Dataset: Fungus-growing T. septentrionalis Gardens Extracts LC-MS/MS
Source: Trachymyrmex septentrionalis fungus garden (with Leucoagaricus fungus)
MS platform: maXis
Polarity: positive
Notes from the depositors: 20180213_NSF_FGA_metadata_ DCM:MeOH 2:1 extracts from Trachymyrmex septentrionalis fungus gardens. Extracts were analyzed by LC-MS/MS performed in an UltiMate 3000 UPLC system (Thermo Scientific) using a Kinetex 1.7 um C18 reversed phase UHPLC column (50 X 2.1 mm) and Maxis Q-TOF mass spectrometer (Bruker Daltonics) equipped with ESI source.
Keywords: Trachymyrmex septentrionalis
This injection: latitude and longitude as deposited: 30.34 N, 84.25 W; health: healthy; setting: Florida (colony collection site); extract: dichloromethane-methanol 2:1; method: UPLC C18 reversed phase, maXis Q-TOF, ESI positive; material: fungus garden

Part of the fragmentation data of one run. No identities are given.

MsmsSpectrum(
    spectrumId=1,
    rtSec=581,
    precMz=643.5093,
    mz=[96.061, 126.073, 136.071, 138.049, 177.088, 178.088, 179.106, 180.097, 184.062, 187.148, 193.120, 194.125, 207.129, 209.144, 233.076, 265.181, 268.190, 312.070, 337.233, 338.232, 345.952, 349.225, 353.265, 356.054, 370.068, 381.209, 411.680, 473.062, 482.043, 497.379, 498.337, 498.383, 499.381, 532.503, 589.445, 599.372],
    h=[4, 2, 4, 2, 100, 15, 12, 4, 3, 5, 59, 10, 2, 4, 2, 6, 3, 5, 74, 6, 2, 4, 7, 3, 3, 3, 2, 4, 2, 41, 4, 14, 2, 5, 2, 2]
)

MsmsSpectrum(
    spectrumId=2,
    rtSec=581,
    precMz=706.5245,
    mz=[135.114, 148.033, 153.113, 157.098, 172.111, 177.083, 179.108, 181.114, 184.089, 185.105, 240.876, 244.071, 253.164, 265.189, 281.213, 408.203, 418.254, 422.221, 425.269, 427.331, 428.277, 438.283, 464.252, 482.264, 506.117, 537.396, 548.400, 550.414, 551.408, 565.508, 572.497, 594.398, 594.508, 595.416, 703.501, 706.530],
    h=[14, 13, 15, 16, 20, 38, 31, 14, 16, 14, 13, 14, 15, 13, 13, 19, 15, 16, 15, 13, 13, 25, 15, 29, 14, 14, 20, 43, 23, 14, 15, 74, 14, 25, 20, 100]
)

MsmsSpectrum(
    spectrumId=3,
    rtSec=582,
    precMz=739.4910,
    mz=[115.119, 161.136, 203.071, 221.081, 224.103, 233.074, 247.063, 249.084, 277.083, 295.078, 303.081, 310.133, 317.211, 318.165, 354.333, 355.059, 355.087, 359.022, 378.171, 382.246, 394.268, 396.247, 475.008, 477.322, 495.210, 498.318, 568.321, 575.432, 599.507, 624.370, 646.920, 671.483, 723.486, 737.481, 737.768, 739.489],
    h=[4, 3, 3, 5, 3, 3, 3, 4, 4, 2, 4, 3, 4, 3, 3, 3, 4, 3, 3, 4, 4, 2, 2, 3, 3, 3, 2, 6, 5, 4, 3, 3, 3, 3, 3, 100]
)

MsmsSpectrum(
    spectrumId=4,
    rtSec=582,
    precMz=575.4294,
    mz=[167.099, 223.018, 223.148, 231.134, 249.109, 253.185, 254.953, 267.150, 314.180, 351.174, 351.221, 353.925, 368.348, 405.299, 407.267, 463.308, 464.324, 464.411, 465.316, 480.143, 505.242, 525.117, 534.382, 543.108, 566.933, 568.578, 572.043, 573.024, 573.384, 573.444, 573.479],
    h=[21, 11, 23, 22, 26, 27, 18, 30, 23, 36, 13, 23, 19, 16, 25, 100, 50, 13, 12, 23, 12, 14, 10, 11, 11, 14, 21, 20, 23, 26, 22]
)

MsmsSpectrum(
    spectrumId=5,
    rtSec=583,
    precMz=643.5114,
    mz=[177.087, 178.087, 179.106, 193.118, 194.120, 209.149, 337.232, 338.237, 353.264, 497.373, 498.386],
    h=[100, 11, 3, 65, 7, 9, 35, 15, 5, 12, 4]
)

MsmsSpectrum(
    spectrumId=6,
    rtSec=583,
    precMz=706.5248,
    mz=[119.087, 134.114, 135.119, 178.096, 194.122, 199.111, 222.074, 242.116, 245.142, 264.142, 265.132, 266.182, 290.122, 316.122, 318.204, 334.104, 336.209, 337.243, 355.060, 362.193, 364.206, 375.166, 380.206, 408.201, 436.291, 464.264, 482.270, 507.437, 527.775, 548.398, 549.393, 594.405, 643.506, 652.487, 704.515, 706.518],
    h=[8, 8, 9, 8, 6, 7, 8, 7, 7, 7, 6, 7, 9, 9, 9, 9, 13, 15, 8, 19, 15, 7, 11, 15, 7, 6, 9, 7, 6, 6, 7, 24, 6, 6, 12, 100]
)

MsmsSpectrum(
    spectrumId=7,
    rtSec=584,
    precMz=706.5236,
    mz=[174.124, 177.089, 183.116, 201.029, 208.133, 248.131, 262.122, 265.187, 277.191, 306.134, 308.146, 316.121, 331.103, 336.237, 345.185, 363.940, 373.179, 376.251, 391.190, 446.324, 474.324, 479.284, 483.283, 517.901, 540.372, 549.382, 550.417, 555.450, 594.400, 595.402, 596.406, 646.487, 661.365, 703.491, 704.599, 706.523],
    h=[7, 8, 7, 10, 7, 13, 7, 11, 9, 8, 9, 8, 10, 10, 7, 9, 11, 13, 12, 12, 13, 9, 8, 7, 7, 9, 10, 7, 36, 8, 13, 10, 10, 7, 7, 100]
)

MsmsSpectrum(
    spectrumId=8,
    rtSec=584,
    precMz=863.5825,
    mz=[111.042, 159.082, 190.898, 195.120, 201.109, 229.079, 231.137, 249.126, 261.163, 281.098, 284.122, 293.105, 294.164, 296.962, 310.106, 311.112, 319.097, 348.158, 368.941, 394.183, 415.178, 434.215, 472.244, 532.990, 555.415, 578.360, 634.426, 724.613, 750.505, 751.454, 803.580, 859.596, 859.895, 861.272, 861.563, 863.582],
    h=[8, 7, 6, 9, 7, 8, 7, 10, 6, 6, 7, 10, 6, 6, 7, 39, 6, 6, 6, 6, 7, 6, 6, 7, 7, 6, 7, 10, 6, 7, 9, 9, 6, 7, 20, 100]
)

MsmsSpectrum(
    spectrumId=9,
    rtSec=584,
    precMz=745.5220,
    mz=[97.099, 135.080, 137.128, 173.132, 184.056, 195.002, 195.037, 203.139, 249.094, 281.142, 290.150, 299.144, 309.138, 339.288, 363.308, 379.233, 435.335, 504.350, 530.458, 570.367, 572.380, 579.494, 603.542, 605.465, 605.533, 618.433, 633.400, 695.532, 701.417, 702.446, 703.439, 718.496, 741.505, 742.507, 743.510, 743.618],
    h=[28, 30, 28, 35, 30, 23, 26, 23, 38, 24, 25, 23, 90, 30, 28, 25, 34, 24, 27, 28, 26, 27, 34, 24, 45, 29, 24, 33, 79, 53, 28, 32, 68, 100, 26, 23]
)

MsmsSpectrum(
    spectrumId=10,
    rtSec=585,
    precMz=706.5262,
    mz=[128.036, 161.133, 212.095, 237.166, 274.194, 278.141, 281.066, 290.211, 306.130, 307.131, 316.089, 316.191, 318.210, 355.079, 357.079, 358.236, 362.209, 373.190, 380.221, 390.206, 392.282, 404.251, 436.275, 437.276, 438.282, 474.303, 482.270, 491.390, 538.332, 548.389, 550.427, 563.520, 594.392, 594.471, 595.397, 706.528],
    h=[9, 5, 6, 8, 6, 7, 6, 6, 8, 5, 5, 6, 6, 7, 7, 8, 6, 7, 8, 7, 7, 6, 10, 6, 6, 6, 11, 6, 6, 13, 8, 6, 24, 8, 11, 100]
)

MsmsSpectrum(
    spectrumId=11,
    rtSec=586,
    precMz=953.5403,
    mz=[107.047, 149.059, 163.106, 164.116, 205.127, 265.135, 267.138, 287.167, 397.179, 410.232, 415.154, 415.199, 415.236, 416.130, 514.275, 527.323, 563.233, 564.237, 619.299, 620.295, 621.293, 675.293, 675.359, 676.370, 677.383, 711.348, 731.349, 731.414, 732.377, 732.446, 733.461, 767.351, 768.347, 823.402, 849.610, 898.659],
    h=[17, 9, 30, 8, 10, 15, 8, 9, 11, 8, 12, 11, 7, 9, 7, 8, 96, 50, 47, 49, 11, 15, 100, 12, 10, 9, 9, 56, 12, 26, 17, 20, 11, 8, 8, 8]
)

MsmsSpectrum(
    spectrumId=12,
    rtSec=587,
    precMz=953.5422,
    mz=[149.063, 163.112, 181.052, 205.127, 249.176, 406.189, 415.172, 471.229, 472.231, 473.076, 563.223, 564.234, 565.244, 567.465, 619.293, 620.297, 621.282, 621.319, 623.334, 675.347, 676.297, 676.348, 677.338, 688.625, 711.222, 711.262, 730.309, 731.411, 732.416, 760.997, 767.334, 786.370, 824.371, 824.424, 879.369, 937.596],
    h=[12, 27, 17, 31, 17, 13, 35, 31, 12, 7, 100, 97, 36, 11, 70, 37, 13, 11, 10, 60, 13, 35, 7, 9, 15, 7, 8, 88, 39, 8, 7, 14, 13, 14, 9, 11]
)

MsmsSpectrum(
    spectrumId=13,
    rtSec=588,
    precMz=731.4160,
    mz=[107.050, 144.169, 149.028, 163.108, 164.118, 165.155, 203.071, 205.125, 233.131, 251.136, 252.123, 260.894, 279.128, 280.114, 280.142, 297.143, 313.149, 335.270, 355.276, 365.201, 380.146, 391.257, 407.208, 409.269, 488.405, 521.399, 539.405, 563.209, 564.223, 569.289, 569.344, 571.310, 577.444, 651.532, 689.410, 729.672],
    h=[9, 5, 5, 60, 5, 8, 4, 9, 4, 6, 5, 5, 23, 6, 6, 4, 4, 5, 6, 4, 4, 100, 4, 33, 7, 18, 15, 5, 5, 7, 4, 4, 4, 16, 5, 6]
)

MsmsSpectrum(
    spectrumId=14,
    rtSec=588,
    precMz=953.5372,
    mz=[107.042, 107.106, 149.057, 163.111, 164.122, 205.122, 415.181, 471.234, 487.196, 504.318, 513.261, 527.343, 528.291, 547.396, 563.225, 564.229, 565.243, 619.234, 619.296, 620.294, 621.317, 650.418, 675.358, 676.363, 677.366, 711.272, 729.281, 729.327, 730.304, 731.419, 732.415, 733.417, 734.461, 767.351, 879.455, 935.522],
    h=[5, 9, 7, 16, 8, 12, 23, 7, 6, 5, 5, 7, 6, 5, 100, 34, 12, 5, 60, 27, 6, 5, 40, 17, 7, 5, 10, 5, 7, 36, 13, 13, 5, 5, 5, 5]
)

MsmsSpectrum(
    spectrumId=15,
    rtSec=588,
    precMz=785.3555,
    mz=[107.049, 149.056, 159.059, 159.083, 163.108, 184.068, 219.177, 220.107, 246.197, 265.101, 289.184, 337.133, 355.060, 391.266, 392.261, 410.283, 415.177, 457.180, 496.273, 500.708, 546.670, 563.167, 563.231, 563.469, 564.233, 565.241, 565.290, 577.092, 619.279, 620.236, 620.274, 696.145, 712.279, 768.350, 783.141, 783.189],
    h=[72, 15, 12, 10, 12, 49, 23, 8, 10, 9, 12, 18, 13, 19, 16, 7, 19, 8, 13, 10, 6, 36, 100, 9, 29, 9, 11, 8, 73, 8, 12, 8, 8, 10, 13, 11]
)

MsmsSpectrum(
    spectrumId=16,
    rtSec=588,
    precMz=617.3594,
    mz=[121.873, 163.110, 164.114, 203.106, 206.128, 219.173, 220.175, 221.174, 240.146, 262.174, 277.051, 329.958, 331.966, 333.119, 334.112, 335.093, 336.128, 351.004, 351.122, 352.100, 352.129, 404.143, 410.071, 413.974, 435.954, 457.171, 475.180, 476.185, 477.199, 495.206, 535.953, 539.999, 570.264, 595.203, 596.221, 615.562],
    h=[4, 5, 4, 6, 4, 100, 23, 5, 4, 4, 4, 7, 4, 9, 4, 5, 16, 4, 16, 5, 9, 5, 3, 4, 4, 4, 5, 8, 5, 4, 4, 7, 3, 8, 4, 3]
)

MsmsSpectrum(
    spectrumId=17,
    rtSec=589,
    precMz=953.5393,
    mz=[107.052, 149.058, 163.116, 164.121, 167.075, 205.124, 207.127, 221.181, 238.117, 291.119, 398.179, 415.173, 423.145, 471.258, 472.269, 510.274, 546.360, 563.227, 564.232, 565.245, 577.521, 619.293, 620.297, 675.311, 675.358, 676.352, 677.359, 711.280, 729.273, 731.289, 731.412, 731.710, 732.417, 733.425, 767.373, 803.082],
    h=[10, 12, 20, 8, 7, 8, 11, 6, 6, 7, 7, 33, 8, 7, 6, 9, 7, 100, 74, 14, 8, 69, 18, 13, 54, 34, 8, 15, 9, 7, 45, 7, 17, 7, 8, 7]
)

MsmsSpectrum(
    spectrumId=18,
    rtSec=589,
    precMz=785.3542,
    mz=[107.046, 121.068, 124.083, 135.117, 150.054, 163.116, 184.074, 185.064, 201.094, 219.172, 234.131, 281.037, 294.126, 363.256, 391.251, 397.186, 398.162, 415.177, 416.180, 417.168, 425.279, 563.232, 564.229, 565.234, 569.218, 619.297, 619.436, 620.293, 652.538, 653.532, 711.290, 767.378, 781.210, 783.164, 783.540, 783.595],
    h=[17, 12, 13, 13, 11, 13, 23, 9, 13, 37, 8, 7, 8, 10, 9, 7, 8, 17, 7, 9, 8, 100, 60, 7, 8, 15, 11, 11, 8, 9, 8, 12, 12, 9, 10, 7]
)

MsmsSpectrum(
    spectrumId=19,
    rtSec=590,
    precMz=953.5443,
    mz=[123.115, 149.058, 163.106, 202.087, 205.124, 206.143, 249.109, 378.218, 415.168, 416.182, 421.219, 471.241, 473.249, 527.300, 563.160, 563.229, 564.222, 565.234, 569.322, 570.321, 581.220, 619.289, 620.288, 663.795, 675.367, 676.359, 677.399, 711.279, 729.279, 730.278, 731.417, 732.330, 732.416, 733.428, 734.433, 841.423],
    h=[5, 5, 17, 5, 5, 7, 7, 4, 18, 16, 4, 13, 6, 9, 4, 100, 15, 12, 7, 6, 4, 70, 14, 5, 44, 12, 9, 5, 5, 4, 32, 4, 22, 15, 6, 6]
)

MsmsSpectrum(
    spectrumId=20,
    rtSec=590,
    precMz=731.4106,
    mz=[107.050, 135.116, 147.079, 149.059, 159.077, 163.113, 164.113, 184.075, 195.022, 205.122, 212.081, 215.104, 219.173, 317.139, 355.071, 391.272, 392.252, 398.144, 430.084, 454.220, 509.233, 521.388, 547.308, 563.015, 563.216, 569.309, 608.382, 625.932, 671.499, 671.534, 677.805, 684.514, 727.453, 728.623, 729.492, 731.419],
    h=[20, 14, 12, 34, 14, 100, 29, 9, 9, 23, 12, 10, 9, 10, 13, 16, 12, 9, 9, 15, 12, 11, 13, 12, 19, 16, 9, 9, 8, 10, 10, 11, 19, 8, 10, 86]
)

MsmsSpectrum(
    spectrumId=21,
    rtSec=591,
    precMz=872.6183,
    mz=[167.107, 233.122, 257.082, 291.182, 305.111, 307.187, 313.200, 316.151, 338.342, 360.143, 362.157, 363.157, 376.182, 377.167, 380.161, 381.176, 426.263, 479.188, 504.306, 580.870, 593.292, 609.241, 615.385, 615.494, 700.468, 701.382, 704.463, 760.499, 761.497, 764.627, 810.509, 810.613, 812.598, 813.601, 870.607, 872.621],
    h=[2, 2, 4, 3, 3, 3, 3, 4, 3, 4, 5, 3, 2, 3, 4, 3, 3, 3, 3, 2, 3, 2, 2, 3, 3, 2, 6, 3, 4, 2, 3, 3, 7, 3, 15, 100]
)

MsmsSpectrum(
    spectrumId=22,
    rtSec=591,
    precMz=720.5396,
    mz=[135.117, 139.051, 174.081, 217.121, 233.132, 234.147, 237.040, 260.130, 262.142, 278.041, 279.754, 280.163, 306.134, 320.174, 325.189, 367.282, 410.285, 422.830, 441.264, 442.161, 452.294, 452.420, 453.306, 548.364, 564.420, 565.444, 607.370, 608.356, 608.421, 609.431, 611.446, 612.892, 623.393, 659.503, 663.452, 720.537],
    h=[12, 11, 11, 9, 8, 13, 9, 8, 17, 10, 10, 12, 19, 12, 8, 11, 11, 8, 9, 11, 12, 10, 21, 12, 51, 9, 8, 8, 37, 12, 9, 9, 13, 10, 10, 100]
)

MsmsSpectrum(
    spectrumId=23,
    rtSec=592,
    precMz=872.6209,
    mz=[152.068, 208.041, 249.107, 285.164, 313.145, 314.154, 316.150, 334.165, 344.147, 345.154, 346.762, 362.156, 363.159, 368.106, 382.173, 400.258, 425.193, 431.238, 469.212, 471.203, 517.292, 522.972, 533.254, 535.231, 565.199, 592.244, 593.243, 758.475, 760.486, 785.994, 810.599, 812.607, 813.606, 814.616, 870.603, 872.624],
    h=[5, 3, 3, 3, 4, 3, 4, 3, 3, 3, 3, 13, 3, 3, 3, 3, 3, 3, 4, 3, 3, 3, 5, 3, 3, 3, 3, 3, 5, 3, 4, 15, 10, 4, 18, 100]
)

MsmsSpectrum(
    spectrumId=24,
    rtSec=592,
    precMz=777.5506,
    mz=[173.117, 205.046, 221.084, 223.093, 239.093, 247.059, 249.044, 249.077, 262.124, 265.071, 266.080, 267.035, 267.088, 267.155, 284.087, 285.107, 288.169, 322.128, 338.339, 379.090, 383.158, 391.257, 392.258, 427.093, 443.130, 536.969, 554.318, 603.389, 605.391, 645.433, 663.409, 665.427, 717.518, 720.530, 775.529, 777.549],
    h=[6, 6, 7, 6, 5, 6, 5, 22, 8, 10, 13, 7, 42, 8, 7, 7, 7, 6, 6, 5, 6, 9, 5, 6, 5, 6, 8, 6, 8, 5, 8, 8, 7, 6, 23, 100]
)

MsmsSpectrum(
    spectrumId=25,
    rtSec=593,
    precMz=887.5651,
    mz=[189.069, 195.061, 271.050, 277.200, 283.023, 290.168, 293.174, 343.019, 375.018, 448.214, 459.215, 531.251, 535.193, 548.234, 549.246, 550.246, 552.234, 559.235, 563.216, 590.182, 591.256, 595.350, 597.810, 608.263, 608.373, 609.185, 609.270, 609.779, 610.282, 611.263, 611.284, 646.416, 673.611, 756.502, 885.727, 887.560],
    h=[7, 6, 7, 6, 8, 7, 8, 8, 8, 6, 6, 6, 6, 9, 22, 28, 6, 7, 6, 5, 50, 5, 8, 44, 6, 8, 100, 9, 57, 7, 8, 6, 7, 6, 6, 62]
)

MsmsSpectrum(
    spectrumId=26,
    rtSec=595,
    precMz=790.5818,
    mz=[147.064, 149.098, 153.052, 175.109, 184.072, 219.185, 220.176, 270.009, 289.158, 324.117, 348.178, 359.027, 366.114, 376.172, 416.200, 417.220, 417.276, 447.284, 488.325, 497.351, 505.374, 506.321, 548.403, 564.228, 575.356, 577.366, 622.243, 661.493, 679.492, 729.540, 730.561, 740.509, 787.603, 788.077, 788.599, 790.574],
    h=[8, 10, 8, 8, 11, 11, 12, 9, 8, 9, 16, 7, 8, 26, 7, 7, 7, 10, 8, 8, 8, 8, 20, 8, 8, 8, 9, 8, 9, 21, 8, 7, 8, 9, 9, 100]
)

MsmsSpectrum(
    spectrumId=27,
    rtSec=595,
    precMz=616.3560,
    mz=[174.121, 177.128, 205.119, 219.175, 220.182, 222.185, 233.043, 276.072, 288.194, 290.124, 319.125, 332.111, 333.093, 335.089, 336.113, 341.215, 351.120, 352.125, 366.063, 434.211, 479.256, 533.179, 557.466, 558.026, 561.290, 595.122, 595.485, 608.287],
    h=[15, 23, 17, 100, 30, 16, 22, 19, 22, 21, 18, 31, 16, 32, 36, 18, 29, 17, 20, 30, 29, 17, 19, 26, 14, 19, 17, 13]
)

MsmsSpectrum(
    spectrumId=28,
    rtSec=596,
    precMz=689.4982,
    mz=[123.048, 140.996, 165.095, 189.089, 241.072, 251.119, 348.116, 350.268, 353.134, 355.091, 355.122, 409.187, 421.283, 425.883, 448.245, 461.216, 465.257, 466.264, 468.240, 520.003, 533.372, 537.129, 540.009, 549.368, 577.318, 577.367, 578.369, 579.389, 582.478, 589.495, 601.590, 669.491, 686.496, 686.523, 687.429, 689.497],
    h=[4, 5, 4, 3, 5, 3, 4, 3, 9, 3, 5, 4, 4, 3, 3, 4, 12, 4, 3, 3, 3, 3, 3, 3, 3, 36, 17, 9, 3, 4, 4, 3, 3, 3, 3, 100]
)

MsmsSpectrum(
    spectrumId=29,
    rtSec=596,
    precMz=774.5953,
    mz=[125.121, 201.159, 218.196, 219.173, 221.082, 248.244, 249.076, 265.074, 267.087, 268.089, 279.075, 305.186, 341.023, 350.255, 355.072, 398.278, 426.266, 455.293, 456.313, 510.341, 511.360, 512.304, 512.354, 513.377, 535.968, 551.403, 555.409, 569.408, 650.895, 655.461, 703.518, 704.506, 717.531, 734.516, 772.572, 774.592],
    h=[6, 9, 8, 43, 12, 7, 23, 8, 38, 10, 7, 9, 7, 9, 10, 7, 7, 18, 12, 8, 100, 7, 29, 14, 9, 8, 10, 8, 9, 8, 7, 9, 12, 11, 12, 89]
)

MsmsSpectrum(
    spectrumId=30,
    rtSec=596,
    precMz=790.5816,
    mz=[107.046, 111.117, 152.103, 184.071, 320.142, 329.184, 340.992, 341.027, 348.173, 352.228, 362.170, 395.175, 414.064, 435.302, 436.266, 457.283, 464.262, 465.258, 466.197, 474.456, 521.312, 548.429, 550.378, 604.324, 619.410, 674.444, 678.453, 705.298, 732.550, 746.507, 779.505, 786.593, 787.512, 787.585, 788.582, 790.581],
    h=[4, 4, 4, 11, 6, 5, 4, 4, 7, 4, 4, 4, 4, 4, 4, 3, 3, 4, 5, 3, 5, 4, 4, 4, 4, 4, 9, 4, 4, 5, 4, 17, 4, 19, 11, 100]
)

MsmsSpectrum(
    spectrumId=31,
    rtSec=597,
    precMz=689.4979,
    mz=[149.070, 204.183, 205.186, 207.098, 221.073, 223.992, 251.127, 254.106, 299.055, 335.120, 366.790, 379.242, 386.933, 435.227, 447.233, 451.192, 465.249, 466.252, 467.258, 468.275, 469.003, 504.948, 505.322, 529.223, 577.375, 578.375, 579.353, 579.396, 588.484, 617.794, 619.487, 633.423, 649.402, 686.472, 686.517, 689.494],
    h=[5, 3, 3, 3, 5, 3, 4, 4, 2, 2, 2, 2, 2, 3, 7, 3, 21, 4, 3, 3, 3, 3, 2, 2, 57, 13, 5, 7, 3, 3, 2, 2, 3, 9, 3, 100]
)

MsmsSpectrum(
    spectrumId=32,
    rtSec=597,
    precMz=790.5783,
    mz=[107.053, 121.948, 184.071, 221.181, 279.082, 298.064, 301.120, 305.206, 321.205, 328.215, 331.174, 348.178, 355.138, 362.153, 376.180, 394.184, 413.133, 418.106, 421.295, 507.306, 548.405, 577.364, 618.419, 618.516, 619.452, 674.471, 675.466, 676.458, 678.417, 678.458, 683.071, 786.581, 787.509, 787.586, 788.583, 790.580],
    h=[6, 6, 29, 6, 5, 6, 5, 8, 5, 5, 5, 6, 6, 7, 5, 7, 7, 5, 5, 5, 4, 6, 8, 5, 6, 7, 8, 7, 7, 8, 5, 23, 6, 15, 17, 100]
)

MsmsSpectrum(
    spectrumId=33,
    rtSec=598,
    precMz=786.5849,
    mz=[115.966, 184.076, 185.074, 208.111, 219.156, 245.837, 279.065, 288.161, 307.155, 320.193, 333.128, 336.143, 339.146, 349.193, 360.147, 404.245, 460.305, 475.339, 480.306, 495.207, 556.217, 560.300, 562.324, 563.227, 584.470, 643.924, 664.845, 673.426, 674.456, 675.473, 705.529, 782.865, 784.117, 784.572, 784.662, 786.586],
    h=[6, 25, 5, 4, 6, 3, 4, 4, 3, 4, 3, 3, 4, 3, 3, 4, 4, 3, 6, 3, 3, 5, 4, 6, 3, 3, 4, 3, 21, 4, 3, 4, 6, 17, 3, 100]
)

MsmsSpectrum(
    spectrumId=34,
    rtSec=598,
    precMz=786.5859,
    mz=[184.074, 184.109, 201.091, 205.116, 215.176, 235.145, 246.180, 254.097, 272.125, 279.100, 281.293, 287.199, 300.996, 321.221, 331.159, 340.221, 355.137, 356.194, 376.184, 455.266, 460.273, 477.009, 537.360, 563.230, 579.741, 619.305, 619.443, 672.451, 674.471, 675.464, 677.442, 713.559, 783.894, 784.129, 784.573, 786.591],
    h=[12, 4, 3, 2, 2, 3, 2, 2, 2, 3, 2, 2, 2, 2, 2, 2, 2, 2, 3, 3, 3, 3, 3, 2, 3, 3, 2, 2, 7, 5, 5, 2, 4, 4, 23, 100]
)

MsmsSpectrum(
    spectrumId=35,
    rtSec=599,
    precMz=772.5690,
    mz=[135.117, 158.986, 169.054, 182.088, 184.073, 194.124, 195.001, 195.160, 207.136, 211.100, 222.161, 223.093, 265.054, 266.144, 267.136, 267.169, 299.968, 335.219, 336.215, 371.178, 391.287, 391.378, 392.278, 425.278, 427.261, 465.405, 481.344, 519.352, 551.495, 575.433, 576.435, 597.497, 660.439, 689.498, 770.470, 772.571],
    h=[5, 5, 8, 4, 14, 6, 5, 5, 24, 4, 8, 5, 5, 4, 4, 7, 6, 60, 6, 5, 31, 4, 8, 5, 5, 5, 4, 8, 5, 7, 5, 8, 4, 5, 4, 100]
)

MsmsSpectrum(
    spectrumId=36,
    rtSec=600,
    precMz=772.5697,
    mz=[124.050, 166.092, 194.127, 195.002, 207.130, 219.195, 222.006, 222.167, 281.103, 293.236, 306.219, 324.132, 334.983, 335.219, 336.218, 349.235, 391.226, 391.280, 392.269, 393.304, 503.206, 511.157, 511.365, 519.368, 523.586, 552.328, 575.440, 631.343, 660.473, 715.496, 758.701, 769.537, 770.097, 770.136, 770.303, 772.569],
    h=[5, 6, 5, 18, 9, 5, 4, 5, 4, 5, 4, 4, 6, 30, 12, 5, 4, 30, 7, 4, 6, 4, 4, 9, 4, 6, 8, 4, 5, 4, 6, 4, 4, 4, 6, 100]
)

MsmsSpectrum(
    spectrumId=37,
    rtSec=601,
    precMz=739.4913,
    mz=[115.074, 218.149, 248.167, 276.073, 313.116, 350.250, 367.182, 381.320, 391.238, 391.260, 392.224, 392.266, 409.267, 423.136, 427.328, 439.313, 458.254, 494.989, 499.293, 502.397, 512.983, 521.384, 522.406, 523.401, 540.380, 577.405, 631.001, 652.484, 653.736, 660.504, 673.537, 674.645, 732.475, 737.484, 737.608, 739.493],
    h=[2, 2, 2, 1, 1, 2, 2, 2, 1, 2, 2, 2, 4, 2, 2, 1, 1, 2, 2, 2, 2, 4, 2, 2, 1, 1, 1, 2, 1, 1, 2, 2, 1, 1, 1, 100]
)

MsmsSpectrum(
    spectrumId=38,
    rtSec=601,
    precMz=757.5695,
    mz=[119.084, 184.072, 194.035, 210.110, 235.239, 245.066, 290.129, 300.062, 307.105, 320.110, 323.153, 343.073, 345.201, 351.284, 355.181, 376.245, 395.372, 399.193, 431.246, 432.233, 475.305, 500.363, 515.376, 516.388, 543.374, 561.395, 565.304, 585.868, 645.445, 646.442, 689.462, 691.498, 692.520, 727.421, 733.997, 757.570],
    h=[2, 6, 2, 2, 2, 2, 2, 2, 2, 2, 3, 2, 2, 2, 2, 4, 2, 2, 5, 2, 2, 3, 8, 3, 4, 3, 2, 3, 11, 3, 4, 5, 2, 2, 2, 100]
)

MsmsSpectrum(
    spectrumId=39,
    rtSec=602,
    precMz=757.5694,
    mz=[157.121, 184.070, 195.079, 239.050, 299.127, 307.110, 307.204, 337.132, 363.168, 403.179, 431.210, 431.259, 433.232, 503.371, 515.310, 515.383, 516.371, 517.322, 533.327, 543.375, 544.356, 584.442, 590.489, 591.206, 629.309, 645.378, 645.442, 646.445, 652.980, 689.503, 691.513, 691.782, 716.630, 753.545, 755.501, 757.566],
    h=[2, 3, 2, 2, 1, 2, 1, 2, 2, 1, 3, 4, 2, 2, 2, 5, 3, 1, 3, 2, 2, 1, 1, 1, 1, 2, 12, 4, 1, 4, 4, 1, 1, 1, 2, 100]
)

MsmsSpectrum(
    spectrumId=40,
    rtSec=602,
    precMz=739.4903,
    mz=[149.043, 151.978, 193.120, 207.208, 228.020, 233.129, 236.145, 296.148, 297.030, 324.144, 327.236, 355.336, 360.376, 361.273, 391.262, 392.259, 393.257, 393.295, 410.263, 411.360, 432.342, 509.395, 521.391, 539.475, 565.375, 639.533, 651.522, 653.530, 659.509, 683.543, 724.546, 735.581, 736.463, 737.475, 737.519, 739.487],
    h=[3, 4, 3, 3, 3, 3, 4, 3, 3, 3, 4, 4, 3, 3, 10, 5, 5, 3, 3, 3, 3, 5, 8, 3, 3, 3, 4, 3, 3, 3, 4, 4, 4, 4, 4, 100]
)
